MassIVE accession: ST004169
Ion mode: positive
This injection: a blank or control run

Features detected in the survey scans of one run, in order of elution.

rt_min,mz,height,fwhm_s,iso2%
7.49,197.128,8.6e3,28,-
7.49,238.180,7.2e3,20,-
7.49,251.154,7.1e3,16,-
7.52,201.123,3.5e4,26,-
7.52,173.092,1.2e4,22,-
7.52,181.039,1.1e4,12,-
7.52,184.108,9.7e3,58,-
7.52,161.092,9.5e3,12,-
7.52,134.117,8.7e3,34,-
7.55,212.105,2.0e4,16,-
7.55,151.061,1.3e4,81,-
7.55,182.154,1.2e4,84,-
7.55,346.323,1.1e4,14,-
7.55,373.024,9.2e3,14,-
7.55,159.157,9.1e3,16,-
7.55,210.148,8.6e3,14,-
7.59,103.123,2.3e4,44,-
7.59,229.199,1.5e4,36,-
7.59,143.039,1.3e4,70,-
7.59,190.107,1.2e4,104,-
7.59,402.116,1.2e4,58,-
7.59,132.077,1.1e4,16,-
7.59,222.950,1.1e4,30,-
7.59,231.124,1.0e4,12,-
7.59,170.997,8.9e3,14,-
7.62,229.146,1.9e4,48,-
7.62,332.322,1.2e4,34,-
7.62,114.055,1.2e4,32,-
7.62,136.050,1.0e4,57,-
7.62,401.247,9.1e3,16,-
7.62,245.149,9.0e3,20,-
7.62,198.008,8.4e3,20,-
7.62,200.012,8.3e3,12,-
7.65,178.123,7.3e4,52,-
7.65,184.133,1.2e4,52,-
7.65,203.081,1.1e4,56,-
7.65,154.097,1.0e4,28,-
7.65,244.202,1.0e4,18,-
7.65,107.061,9.4e3,26,-
7.65,148.076,7.4e3,30,-
7.68,126.103,3.4e4,224,-
7.68,118.082,2.4e4,58,-
7.68,86.072,1.4e4,229,-
7.68,88.087,1.2e4,36,-
7.68,378.358,1.1e4,54,-
7.68,123.085,1.1e4,22,-
7.68,210.170,1.0e4,36,-
7.68,140.070,1.0e4,8,-
7.68,172.129,9.6e3,26,-
7.68,121.101,9.4e3,14,-
7.68,150.077,9.1e3,28,-
7.68,142.050,8.9e3,24,-
7.68,145.985,8.9e3,39,-
7.72,115.087,5.6e4,234,-
7.72,162.076,1.1e4,16,-
7.72,133.097,1.0e4,14,-
7.72,210.087,8.1e3,22,-
7.75,153.077,1.4e4,180,-
7.75,132.081,1.2e4,14,-
7.75,165.062,1.1e4,10,-
7.75,200.147,9.7e3,30,-
7.75,89.054,8.8e3,18,-
7.79,73.040,1.3e4,84,-
7.79,149.084,1.1e4,10,-
7.79,122.006,1.0e4,32,-
7.79,170.129,9.5e3,10,-
7.79,150.066,8.6e3,16,-
7.79,170.092,8.6e3,20,-
7.82,138.066,1.2e5,22,-
7.82,124.040,1.4e4,42,-
7.82,212.033,1.4e4,68,-
7.82,134.096,1.1e4,34,-
7.82,168.077,8.6e3,10,-
7.82,197.128,8.0e3,24,-
7.86,128.143,1.0e4,20,-
7.86,150.051,8.8e3,19,-
7.86,135.055,7.2e3,16,-
7.89,209.989,7.2e3,24,-
7.92,118.123,4.2e4,12,-
7.92,118.091,2.4e4,38,-
7.92,159.076,1.4e4,32,-
7.92,163.100,1.4e4,24,-
7.92,202.926,8.9e3,15,-
7.92,262.143,7.7e3,15,-
7.95,119.118,2.0e4,196,-
7.95,405.199,1.9e4,181,-
7.95,249.961,1.3e4,38,-
7.95,212.128,1.0e4,22,-
7.95,269.211,9.8e3,34,-
7.95,231.124,9.2e3,11,-
7.95,70.066,8.4e3,17,-
7.99,135.076,1.2e5,40,-
7.99,130.097,1.7e4,92,-
7.99,119.084,1.3e4,72,-
7.99,193.170,1.3e4,114,-
7.99,231.062,1.2e4,20,-
7.99,134.118,1.2e4,44,-
7.99,373.024,1.1e4,28,-
7.99,155.070,1.1e4,36,-
7.99,121.101,9.5e3,20,-
7.99,244.154,8.9e3,52,-
7.99,159.157,8.5e3,15,-
7.99,111.081,8.0e3,22,-
7.99,213.148,6.7e3,17,-
8.02,144.081,1.3e4,86,-
8.02,251.154,1.1e4,32,-
8.05,212.084,2.2e4,20,-
8.05,250.987,1.9e4,36,-
8.05,144.065,1.0e4,11,-
8.05,179.064,9.1e3,10,-
8.05,154.049,8.9e3,22,-
8.05,113.084,7.7e3,17,-
8.11,297.262,1.4e4,28,-
8.15,83.063,1.9e4,18,-
8.15,199.169,1.1e4,56,-
8.18,200.013,1.2e4,28,-
8.18,98.097,9.3e3,14,-
8.22,196.118,1.5e4,104,-
8.22,165.062,1.3e4,101,-
8.22,346.324,1.1e4,24,-
8.22,128.143,1.1e4,28,-
8.22,166.117,1.0e4,16,-
8.22,185.117,8.9e3,24,-
8.22,185.627,8.7e3,16,-
8.22,99.081,8.6e3,20,-
8.22,164.128,7.6e3,12,-
8.22,170.997,6.5e3,12,-
8.25,123.055,1.2e5,42,-
8.25,149.084,5.4e4,24,-
8.25,132.066,1.2e4,22,-
8.25,254.160,1.2e4,130,-
8.25,194.129,1.1e4,50,-
8.25,163.086,1.0e4,28,-
8.28,125.071,1.3e5,62,-
8.28,151.081,2.0e4,24,-
8.28,102.075,1.3e4,56,-
8.28,118.050,1.1e4,16,-
8.28,224.128,1.0e4,20,-
8.28,336.052,1.0e4,28,-
8.28,98.060,9.6e3,30,-
8.28,238.180,8.7e3,10,-
8.32,135.076,1.2e5,46,-
8.32,274.057,1.3e4,20,-
8.32,158.096,1.2e4,199,-
8.32,127.073,1.2e4,26,-
8.32,133.097,1.1e4,18,-
8.32,73.040,1.0e4,30,-
8.32,229.199,8.3e3,20,-
8.35,105.066,7.3e4,728,-
8.35,252.575,1.8e4,18,-
8.35,216.159,1.2e4,94,-
8.35,296.100,9.7e3,16,-
8.35,137.065,8.5e3,16,-
8.38,124.041,2.1e4,24,-
8.38,118.083,2.0e4,30,-
8.38,119.084,1.5e4,54,-
8.38,126.074,1.3e4,106,-
8.38,185.013,9.7e3,62,-
8.38,78.956,7.7e3,26,-
8.41,157.170,1.6e4,112,-
8.41,114.055,1.3e4,16,-
8.41,186.160,1.1e4,20,-
8.45,138.066,1.1e5,307,-
8.45,212.106,1.7e4,28,-
8.45,173.092,1.4e4,34,-
8.45,139.075,1.3e4,212,-
8.45,173.100,1.1e4,24,-
8.45,167.101,1.0e4,106,-
8.45,299.277,9.4e3,22,-
8.48,116.082,3.0e4,407,-
8.48,331.988,2.6e4,34,-
8.48,432.280,8.9e3,24,-
8.48,110.105,6.4e3,18,-
8.51,256.059,1.6e4,154,-
8.51,136.050,1.2e4,36,-
8.51,297.261,9.1e3,12,-
8.51,191.164,8.5e3,26,-
8.51,252.144,8.1e3,22,-
8.55,212.033,1.0e4,18,-
8.55,70.066,9.8e3,20,-
8.55,110.035,9.4e3,16,-
8.58,214.984,5.6e4,475,-
8.58,349.017,1.3e4,24,-
8.62,251.154,1.3e4,24,-
8.62,132.066,9.3e3,10,-
8.62,119.093,7.8e3,14,-
8.65,98.097,9.4e3,34,-
8.68,148.039,1.1e4,48,-
8.68,203.081,1.0e4,36,-
8.68,151.975,8.7e3,24,-
8.72,146.980,8.1e4,265,-
8.72,141.139,8.9e3,22,-
8.72,173.092,8.9e3,34,-
8.72,198.008,8.7e3,38,-
8.75,181.993,2.0e4,120,-
8.75,125.060,9.6e3,14,-
8.75,222.148,9.0e3,32,-
8.75,128.065,7.9e3,18,-
8.75,194.129,7.3e3,16,-
8.78,105.043,1.3e5,60,-
8.78,170.056,9.8e3,28,-
8.78,142.050,9.3e3,26,-
8.78,159.157,8.7e3,42,-
8.81,208.133,8.9e3,30,-
8.81,118.050,8.4e3,18,-
8.81,197.128,8.2e3,16,-
8.81,171.101,8.0e3,14,-
8.81,270.148,6.9e3,14,-
8.84,182.154,1.3e4,62,-
8.84,152.128,1.1e4,20,-
8.84,210.170,9.1e3,14,-
8.84,135.055,6.2e3,16,-
8.88,118.091,1.9e4,56,-
8.88,132.081,1.3e4,40,-
8.88,365.206,1.1e4,34,-
8.88,170.997,1.0e4,10,-
8.88,107.061,9.4e3,18,-
8.88,127.074,9.1e3,26,-
8.88,202.926,7.3e3,18,-
8.92,227.211,1.2e4,46,-
8.92,134.118,1.1e4,56,-
8.92,103.051,9.2e3,43,-
8.92,401.247,7.2e3,14,-
8.95,159.113,1.8e4,74,-
8.99,208.934,3.4e4,313,-
8.99,134.092,1.2e4,86,-
8.99,144.081,1.2e4,52,-
8.99,238.180,9.2e3,24,-
8.99,110.105,8.1e3,18,-
8.99,158.190,5.6e3,18,-
9.02,157.133,7.5e4,129,-
9.02,284.294,1.5e4,47,-
9.02,155.070,1.2e4,40,-
9.02,349.017,1.1e4,14,-
9.02,110.035,1.1e4,12,-
9.02,215.094,1.1e4,88,-
9.02,100.087,8.9e3,24,-
9.02,299.277,7.5e3,12,-
9.05,135.076,1.2e5,26,-
9.05,120.081,1.4e4,126,-
9.05,151.975,1.1e4,74,-
9.05,119.093,6.4e3,12,-
9.09,118.091,2.4e4,32,-
9.09,173.100,1.3e4,39,-
9.09,122.060,1.3e4,114,-
9.09,210.100,1.2e4,108,-
9.09,200.147,1.0e4,73,-
9.09,179.118,8.8e3,30,-
9.09,160.133,8.7e3,28,-
9.09,132.066,8.1e3,30,-
9.12,176.139,1.2e4,159,-
9.12,219.089,1.1e4,42,-
9.12,139.112,7.5e3,16,-
9.15,198.112,1.3e4,207,-
9.18,154.049,1.0e4,40,-
9.18,182.092,6.6e3,22,-
9.22,118.065,3.4e4,277,-
9.22,251.154,1.2e4,40,-
9.22,147.055,9.8e3,20,-
9.22,121.101,9.7e3,18,-
9.22,142.948,8.0e3,34,-
9.25,105.043,1.1e5,134,-
9.25,181.040,1.2e4,154,-
9.25,145.985,1.0e4,56,-
9.25,139.075,9.3e3,30,-
9.28,95.024,6.7e4,289,-
9.28,134.096,9.2e3,34,-
9.28,111.081,7.1e3,26,-
9.28,401.247,6.6e3,22,-
9.32,118.082,2.2e4,24,-
9.32,83.058,1.4e4,22,-
9.32,123.117,1.3e4,80,-
9.32,164.981,1.2e4,153,-
9.32,184.097,9.9e3,20,-
9.32,212.033,9.8e3,48,-
9.32,172.129,9.0e3,42,-
9.32,227.127,8.5e3,16,-
9.32,432.279,7.9e3,22,-
9.32,211.133,7.7e3,14,-
9.35,103.131,1.5e4,45,-
9.35,87.092,1.4e4,173,-
9.35,163.033,1.2e4,20,-
9.35,127.095,8.3e3,14,-
9.39,89.108,1.2e4,30,-
9.39,182.165,1.0e4,53,-
9.39,139.069,8.0e3,32,-
9.39,123.037,7.8e3,18,-
9.39,119.060,7.6e3,16,-
9.39,419.315,7.5e3,16,-
9.39,123.085,7.2e3,18,-
9.42,73.040,9.5e3,12,-
9.42,178.086,6.8e3,18,-
9.46,182.117,1.3e4,114,-
9.46,252.575,1.0e4,26,-
9.46,98.097,8.3e3,14,-
9.46,136.050,8.1e3,32,-
9.46,265.177,6.9e3,20,-
9.49,153.077,1.0e4,58,-
9.49,221.126,8.8e3,26,-
9.49,110.105,7.5e3,24,-
9.52,125.071,1.2e5,152,-
9.52,229.118,1.0e4,16,-
9.52,274.057,9.6e3,26,-
9.55,119.085,1.5e4,46,-
9.55,110.035,9.4e3,14,-
9.59,163.086,1.0e4,63,-
9.59,110.097,6.9e3,20,-
9.62,314.146,1.1e4,12,-
9.62,206.139,9.6e3,26,-
9.62,102.075,9.4e3,32,-
9.62,132.081,9.2e3,16,-
9.62,179.092,7.8e3,12,-
9.62,299.277,7.7e3,16,-
9.62,213.148,7.2e3,38,-
9.62,213.011,6.9e3,12,-
9.66,210.196,1.3e4,18,-
9.66,179.064,9.8e3,16,-
9.66,167.101,8.2e3,18,-
9.66,194.129,8.1e3,28,-
9.66,101.116,6.2e3,24,-
9.69,98.097,1.1e4,64,-
9.69,171.102,1.1e4,74,-
9.69,161.092,1.0e4,22,-
9.69,154.072,9.5e3,10,-
9.69,189.159,8.6e3,16,-
9.69,136.050,8.1e3,8,-
9.72,123.055,1.1e5,88,-
9.72,118.091,1.6e4,20,-
9.72,120.081,1.1e4,8,-
9.72,266.232,9.8e3,22,-
9.72,145.986,8.0e3,16,-
9.72,229.199,7.7e3,24,-
9.76,97.992,3.0e4,205,-
9.76,128.143,1.4e4,113,-
9.76,152.100,1.3e4,105,-
9.79,256.059,1.1e4,83,-
9.79,224.128,8.7e3,26,-
9.82,115.123,4.8e4,89,-
9.82,118.082,2.5e4,20,-
9.82,141.139,1.3e4,10,-
9.82,166.123,1.0e4,56,-
9.82,231.124,7.0e3,20,-
9.82,219.089,6.9e3,30,-
9.86,139.123,5.3e4,113,-
9.86,230.916,1.4e4,149,-
9.86,358.201,9.4e3,22,-
9.86,169.126,9.0e3,45,-
9.86,78.956,7.6e3,32,-
9.89,118.091,2.6e4,36,-
9.89,126.074,1.3e4,70,-
9.89,127.095,1.1e4,44,-
9.89,184.181,9.2e3,22,-
9.89,196.108,8.4e3,26,-
9.92,210.100,1.4e4,77,-
9.92,168.077,8.2e3,26,-
9.96,138.030,3.1e4,67,-
9.96,165.062,1.3e4,43,-
9.96,142.948,1.2e4,63,-
9.96,197.128,1.1e4,44,-
9.96,127.074,1.0e4,47,-
9.96,103.131,8.2e3,20,-
9.99,154.990,1.2e4,70,-
9.99,169.170,1.1e4,69,-
9.99,185.117,1.1e4,26,-
9.99,121.076,1.0e4,30,-
9.99,143.011,9.5e3,33,-
10.02,135.076,1.1e5,51,-
10.02,188.948,2.1e4,162,-
10.02,210.930,1.5e4,47,-
10.02,332.322,1.2e4,16,-
10.02,254.160,1.2e4,20,-
10.02,201.123,1.0e4,37,-
10.02,210.170,9.2e3,48,-
10.02,274.057,9.0e3,34,-
10.02,107.061,8.0e3,22,-
10.06,365.206,1.1e4,28,-
10.06,133.097,1.1e4,56,-
10.06,140.118,9.5e3,28,-
10.06,162.091,7.8e3,26,-
10.10,119.083,1.4e4,32,-
10.10,208.154,9.4e3,14,-
10.10,208.133,8.0e3,19,-
10.10,128.065,7.8e3,22,-
10.10,167.101,7.7e3,12,-
10.13,158.092,7.0e3,20,-
10.16,124.059,9.9e3,32,-
10.19,159.121,9.8e3,33,-
10.19,136.050,7.9e3,35,-
10.22,144.081,1.4e4,37,-
10.26,139.075,1.3e4,40,-
10.26,150.077,8.7e3,12,-
10.29,122.081,1.3e5,55,-
10.29,182.118,1.2e4,51,-
10.29,200.012,1.1e4,146,-
10.29,134.092,1.0e4,34,-
10.29,163.033,9.2e3,14,-
10.29,154.072,8.8e3,17,-
10.29,228.159,7.8e3,22,-
10.32,212.084,1.6e4,20,-
10.32,154.049,8.1e3,29,-
